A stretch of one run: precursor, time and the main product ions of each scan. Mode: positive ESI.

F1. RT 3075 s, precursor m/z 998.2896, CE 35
963.4395  999; 429.1576  345; 980.8358  320; 911.5562  220; 795.3956  212; 707.2184  192; 962.2451  191; 981.5784  185; 467.2060  183; 502.8729  181; 710.4420  177; 853.3621  165; 445.2566  158; 936.4257  150; 342.4195  147; 370.9923  147; 948.9264  134; 326.2823  127; 697.0317  124; 488.7434  124; 980.0261  122; 665.4087  117; 898.3391  110; 823.5797  106; 940.4854  103; 816.4784  100; 517.2356  92; 614.3873  86

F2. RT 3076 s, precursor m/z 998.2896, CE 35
964.4563  999; 844.0983  329; 721.2638  297; 869.5498  241; 715.3734  235; 981.8359  231; 953.5852  218; 962.8943  203; 786.6230  157; 504.7937  154; 913.2496  150; 503.5017  148; 923.8684  147; 768.6290  143; 429.4913  141; 773.5963  137; 326.8122  137; 885.8583  133; 689.5778  124; 355.2495  115; 983.1379  112; 704.3982  112; 501.3217  107; 532.3608  105; 725.3722  101; 936.3116  97; 746.3004  96; 444.7923  92

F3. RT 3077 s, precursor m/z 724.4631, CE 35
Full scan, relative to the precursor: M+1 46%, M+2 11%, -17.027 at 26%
545.1105  999; 706.6933  957; 689.1591  456; 527.3948  269; 705.7499  106; 704.7521  104; 544.2048  88; 671.2158  58

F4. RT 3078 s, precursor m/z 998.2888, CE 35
884.3186  999; 980.0476  944; 899.7875  761; 642.9893  705; 760.8126  639; 341.1215  631; 792.6273  608; 961.9453  605; 827.5327  498; 325.1030  447; 502.9606  290; 861.3156  287; 355.3972  285; 962.9357  275; 376.9406  273; 897.6360  250; 936.0067  240; 953.5565  238; 740.0986  229; 921.6704  220; 559.1116  220; 719.4883  210; 587.5913  210; 713.2312  208; 826.9159  207; 432.2910  199; 904.3020  199; 784.4332  196

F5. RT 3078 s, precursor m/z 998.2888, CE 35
963.4089  999; 681.4623  725; 962.3564  597; 429.2958  561; 679.6281  383; 663.0043  350; 980.7102  306; 955.8567  299; 500.0857  297; 720.9615  281; 663.9406  268; 688.4070  260; 282.1636  230; 675.1384  222; 355.2204  217; 504.0828  217; 776.5047  201; 917.8680  193; 477.9698  176; 422.9063  175; 831.1118  172; 661.3612  161; 729.3760  132; 404.9652  127; 896.0825  120; 502.5218  118; 595.6062  118; 551.2550  108

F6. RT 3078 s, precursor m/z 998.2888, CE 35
981.5292  999; 963.6721  639; 837.1969  423; 504.9958  358; 371.1151  332; 916.7117  317; 853.5234  312; 825.3502  289; 964.4392  288; 673.0303  275; 356.2299  262; 325.0245  244; 537.5278  189; 681.5135  174; 673.8891  172; 983.0818  168; 483.3691  167; 705.4432  152; 676.8535  118; 626.4882  118; 660.3736  112; 503.8417  109; 521.3531  94; 328.7614  81; 281.7796  81; 281.0783  70; 915.6665  69; 784.5353  44

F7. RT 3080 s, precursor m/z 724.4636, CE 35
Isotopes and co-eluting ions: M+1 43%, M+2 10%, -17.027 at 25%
545.0684  999; 706.6205  768; 689.1469  406; 527.4081  197; 544.2204  130; 705.0745  105; 688.4216  104; 705.7403  87

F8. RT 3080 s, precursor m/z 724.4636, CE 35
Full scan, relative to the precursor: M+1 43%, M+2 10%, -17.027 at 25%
706.5832  999; 707.4338  993; 613.5186  337; 679.4388  327; 680.1517  288; 439.2037  247; 675.5522  236; 678.1384  225; 658.3400  219; 525.5018  195; 692.9433  193; 489.4119  187; 559.6591  165; 579.0989  161; 591.5062  160; 689.7410  155; 644.3251  153; 481.3469  144; 222.8932  142; 571.0779  140; 393.1720  140; 643.6276  139; 664.7022  136; 498.9292  133; 708.2662  129; 653.5295  126; 640.0949  117; 425.2336  113

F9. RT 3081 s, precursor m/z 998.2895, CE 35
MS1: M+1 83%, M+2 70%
962.4766  999; 429.1346  601; 965.6244  578; 572.1573  516; 925.5559  504; 689.7661  477; 363.0622  471; 869.3976  454; 800.5210  436; 717.3984  416; 899.4811  394; 686.8962  390; 624.5280  270; 789.8942  266; 728.9888  235; 617.6796  218; 486.9134  215; 669.3820  215; 979.3922  215; 687.7079  204; 664.3596  204; 752.6356  184; 667.7748  181; 460.3710  171; 503.0443  119; 546.3444  97; 278.9767  90; 685.8623  83

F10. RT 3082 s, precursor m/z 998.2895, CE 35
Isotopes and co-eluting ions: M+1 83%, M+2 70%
930.1219  999; 963.1274  756; 909.6892  748; 599.4044  592; 963.9731  584; 856.0236  577; 695.5532  551; 717.7313  531; 702.6199  500; 744.8577  422; 786.2147  378; 727.6312  369; 640.0977  361; 342.1868  335; 450.9217  334; 510.9360  309; 979.9398  300; 422.2977  298; 938.5720  286; 980.7291  285; 433.3321  281; 371.1628  271; 355.3632  259; 418.9803  248; 680.7325  242; 429.5201  222; 917.0790  215; 796.4355  215

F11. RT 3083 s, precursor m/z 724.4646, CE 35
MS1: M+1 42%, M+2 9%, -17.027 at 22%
544.9600  999; 706.7171  776; 689.1255  372; 527.2392  217; 705.7254  159; 544.1393  130; 688.5244  57; 704.5128  42

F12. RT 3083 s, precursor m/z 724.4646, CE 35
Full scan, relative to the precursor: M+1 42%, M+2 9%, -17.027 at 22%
707.3792  999; 613.3217  675; 706.4680  259; 665.5370  206; 615.1500  195; 546.5333  194; 658.5864  173; 539.5707  172; 664.7739  154; 675.2989  143; 526.6752  142; 459.6662  119; 563.1911  117; 577.5464  117; 587.6345  114; 265.0754  109; 431.0643  107; 661.0449  103; 479.5748  101; 419.4266  98; 528.5032  96; 612.3925  93; 709.0192  93; 536.4194  88; 495.3885  87; 501.1202  87; 469.2394  83; 293.2701  83

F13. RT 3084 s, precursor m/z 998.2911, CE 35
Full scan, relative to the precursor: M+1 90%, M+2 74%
962.2775  999; 502.8744  825; 979.6265  747; 951.5457  584; 980.7087  577; 751.0891  572; 677.5076  450; 900.5432  437; 961.3354  420; 621.3444  417; 699.1322  410; 661.7572  383; 914.5117  375; 683.6797  360; 939.0120  351; 856.5529  339; 461.0100  305; 689.8875  276; 355.0094  266; 682.6150  263; 628.6658  238; 281.2715  213; 936.8429  194; 414.9216  176; 534.5490  169; 391.3327  149; 325.0562  144; 885.8041  144

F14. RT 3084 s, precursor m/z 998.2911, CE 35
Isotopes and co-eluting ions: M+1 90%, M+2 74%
743.4626  999; 963.2946  867; 428.9630  830; 728.1382  752; 980.0938  714; 963.8999  664; 688.5886  626; 635.8060  555; 592.5273  543; 826.5748  513; 675.3561  468; 821.1532  429; 703.7511  427; 939.7478  411; 680.9152  405; 962.3716  397; 631.9537  364; 325.1762  332; 651.8727  289; 557.1545  280; 429.9639  267; 842.7559  224; 700.4180  218; 925.3386  205; 893.5657  200; 687.2227  200; 884.5023  188; 502.4267  186

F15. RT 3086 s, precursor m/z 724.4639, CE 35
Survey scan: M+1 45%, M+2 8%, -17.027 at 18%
545.0859  999; 706.7470  955; 689.2234  532; 544.4825  385; 705.8135  240; 527.3917  187; 704.9526  107; 688.5494  71; 687.8723  53

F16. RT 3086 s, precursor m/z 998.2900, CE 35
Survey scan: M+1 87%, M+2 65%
979.7699  999; 715.3140  842; 962.2869  729; 355.1233  586; 981.3403  561; 965.2451  550; 720.5533  465; 503.0529  419; 835.4409  377; 613.5529  330; 429.0378  242; 895.5676  231; 701.3776  217; 584.5303  216; 444.7549  210; 963.1379  193; 953.6704  185; 947.8691  183; 795.2494  175; 966.7008  166; 389.1355  166; 340.9227  133; 668.3235  130; 552.9853  121; 494.4111  110; 414.3431  108; 443.2591  92; 373.2491  87

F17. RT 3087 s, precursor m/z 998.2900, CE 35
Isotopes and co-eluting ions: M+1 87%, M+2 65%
962.5703  999; 981.6631  791; 983.7072  581; 953.4583  546; 671.4143  501; 660.5802  482; 557.4718  473; 644.3628  357; 883.2567  332; 915.8175  329; 897.3888  304; 605.7849  297; 944.5366  290; 963.4900  287; 651.1438  271; 730.1211  270; 325.0540  231; 980.8147  225; 773.6977  174; 927.8965  171; 894.8475  162; 696.5132  151; 371.8401  148; 746.2040  147; 878.3446  132; 663.6830  128; 340.9451  119; 885.5396  96

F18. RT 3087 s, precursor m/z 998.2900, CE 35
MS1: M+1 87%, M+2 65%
964.2008  999; 429.0484  708; 950.5901  464; 963.2473  431; 911.2357  422; 981.0101  399; 982.1075  369; 885.4939  313; 955.8812  290; 297.9427  263; 502.7500  236; 681.7291  225; 726.6722  220; 747.5798  197; 672.1497  194; 721.4670  179; 819.7573  177; 722.2583  176; 429.7719  175; 446.5031  172; 881.1088  166; 703.5386  166; 814.7415  142; 707.3574  131; 444.7219  128; 732.2964  122; 691.7808  116; 326.8894  110

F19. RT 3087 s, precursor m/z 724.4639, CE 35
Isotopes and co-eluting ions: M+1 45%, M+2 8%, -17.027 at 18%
707.4926  999; 706.4372  651; 709.3135  480; 679.8260  443; 680.9581  351; 575.5951  305; 693.6039  284; 675.4636  240; 657.6719  191; 461.2377  183; 672.6255  162; 537.3060  151; 593.4212  145; 392.9412  135; 637.8571  130; 607.2404  130; 379.2978  127; 612.2101  124; 527.3785  124; 678.7099  122; 613.6613  116; 577.5307  115; 521.6348  112; 514.3326  111; 390.3970  107; 661.5353  105; 616.5341  98; 667.3431  89

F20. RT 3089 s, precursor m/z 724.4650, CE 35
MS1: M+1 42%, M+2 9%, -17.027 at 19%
545.0812  999; 706.5778  741; 689.0501  437; 527.3712  219; 707.3835  182; 705.2484  139; 611.5685  111; 671.3872  103; 688.4098  70; 679.3529  66; 543.8986  66; 687.5858  50

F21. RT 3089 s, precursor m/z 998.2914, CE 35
797.5356  999; 503.0270  806; 689.4885  728; 944.7837  708; 897.1945  685; 981.6509  659; 982.3198  627; 912.7488  569; 963.2573  549; 810.8265  502; 551.0522  486; 915.3539  442; 715.5112  402; 548.7295  368; 470.4722  335; 341.1188  303; 682.5626  298; 844.7375  295; 673.3635  279; 941.2646  201; 968.8270  195; 575.1741  167; 913.4702  140; 907.4222  107; 964.0282  107; 294.1277  100; 744.8907  92; 437.0106  84

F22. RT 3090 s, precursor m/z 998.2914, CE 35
962.2649  999; 963.0929  488; 979.8766  480; 886.5005  437; 715.6160  397; 739.5333  385; 445.0448  336; 756.5405  325; 839.7789  303; 854.5798  276; 625.7213  275; 653.6942  270; 281.2614  269; 771.4600  260; 680.2156  251; 378.3930  230; 362.2551  228; 371.1512  224; 687.9283  215; 503.0055  198; 825.5132  179; 601.5874  168; 623.4780  151; 385.2411  151; 727.7490  139; 679.4677  135; 926.6678  121; 819.5697  115

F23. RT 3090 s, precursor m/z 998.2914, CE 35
964.6484  999; 695.7311  817; 454.3898  649; 566.2495  638; 809.6915  384; 281.9725  365; 445.1151  314; 947.3313  302; 953.4518  294; 791.7545  291; 681.5338  280; 762.9206  266; 955.6450  260; 967.7046  257; 341.1750  223; 560.4161  200; 893.7494  184; 659.7925  177; 429.1013  160; 885.5347  158; 281.3160  151; 445.8216  139; 519.0032  132; 346.9269  124; 982.7175  120; 700.6016  117; 401.3712  116; 308.3214  110

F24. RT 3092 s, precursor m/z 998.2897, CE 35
979.4651  999; 738.6756  853; 962.2557  656; 505.2041  600; 963.2783  514; 643.2908  506; 445.2389  495; 671.5294  411; 642.5344  364; 428.8761  328; 703.6412  328; 355.1244  324; 741.4680  321; 841.8567  316; 928.8275  304; 712.3848  299; 918.6011  285; 797.7094  284; 824.7727  272; 324.8596  257; 628.3195  242; 919.9146  240; 854.3799  238; 951.3866  196; 925.6116  192; 687.2878  185; 313.3301  182; 341.0415  181

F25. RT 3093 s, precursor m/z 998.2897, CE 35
963.7184  999; 355.2525  612; 946.1932  592; 980.8353  403; 979.8430  373; 541.1987  368; 340.9297  262; 566.3768  243; 720.3175  220; 743.7728  216; 326.9742  154; 962.1460  137; 445.7069  135; 929.0278  135; 444.7329  134; 630.4858  132; 725.5552  120; 342.2271  111; 356.1542  107; 307.1293  97; 815.2523  97; 474.9919  93; 929.9149  92; 357.3449  84; 458.9919  80; 429.9887  63; 372.0799  56; 504.2192  56

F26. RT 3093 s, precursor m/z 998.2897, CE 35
982.5173  999; 981.7291  847; 804.8182  637; 859.5276  590; 671.3415  575; 917.1105  490; 504.9663  362; 981.0731  356; 964.6781  341; 691.0718  337; 701.8894  318; 964.0583  301; 355.2849  292; 635.8693  286; 615.6631  264; 772.2184  254; 913.9702  254; 911.4708  248; 921.5868  245; 595.5327  235; 437.3637  229; 868.8817  228; 837.7019  228; 749.4006  220; 548.9363  216; 855.5665  210; 937.6871  198; 852.7887  197

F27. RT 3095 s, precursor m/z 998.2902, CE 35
428.9326  999; 502.9587  694; 962.4700  644; 355.0449  364; 341.0413  309; 370.9559  276; 281.0477  233; 325.0653  190; 444.9877  169; 502.2114  93; 978.8579  83; 963.5890  78; 430.0985  63; 518.8260  61; 944.9373  61; 327.0411  46

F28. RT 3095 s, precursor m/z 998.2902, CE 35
980.5757  999; 963.7073  903; 673.4036  475; 962.9501  426; 948.9292  423; 837.5883  396; 503.9357  365; 730.1329  334; 679.3434  278; 838.5576  276; 947.0858  271; 341.2501  264; 281.0636  233; 878.7998  216; 927.1454  209; 371.1632  200; 571.6954  182; 912.4227  136; 680.5013  131; 836.7783  125; 430.0818  124; 617.4707  110; 640.2413  109; 681.3888  89; 555.1805  89; 931.8782  85; 729.4024  78; 707.9063  72

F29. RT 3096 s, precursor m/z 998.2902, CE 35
504.3624  999; 963.7927  818; 941.8828  505; 715.4029  461; 655.3781  442; 981.5762  391; 431.0259  376; 744.3872  353; 503.5392  350; 902.5341  344; 961.5881  315; 281.0801  298; 347.3993  278; 334.3234  270; 830.6488  209; 964.7975  201; 587.2418  200; 432.4066  193; 887.7041  191; 807.5466  182; 689.7186  181; 679.3867  171; 858.5648  162; 373.3029  144; 664.5084  138; 721.4915  130; 660.4020  116; 714.7200  109

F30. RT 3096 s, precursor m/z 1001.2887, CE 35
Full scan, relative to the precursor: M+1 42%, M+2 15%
965.3982  999; 884.4247  573; 690.3867  280; 817.5217  209; 971.5686  190; 358.9716  175; 939.5554  172; 433.2601  166; 691.9841  146; 681.4919  127; 689.3658  107; 352.1363  80; 857.9806  77; 655.5706  70; 621.5924  70; 713.7625  66; 431.9318  61; 682.5178  59; 581.2748  46; 565.3563  44; 734.2786  44

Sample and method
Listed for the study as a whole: Physcomitrium patens, blank sample
MS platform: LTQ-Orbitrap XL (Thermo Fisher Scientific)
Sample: strain: Gransden; tissue: gametophore; organism: Physcomitrium patens
Title: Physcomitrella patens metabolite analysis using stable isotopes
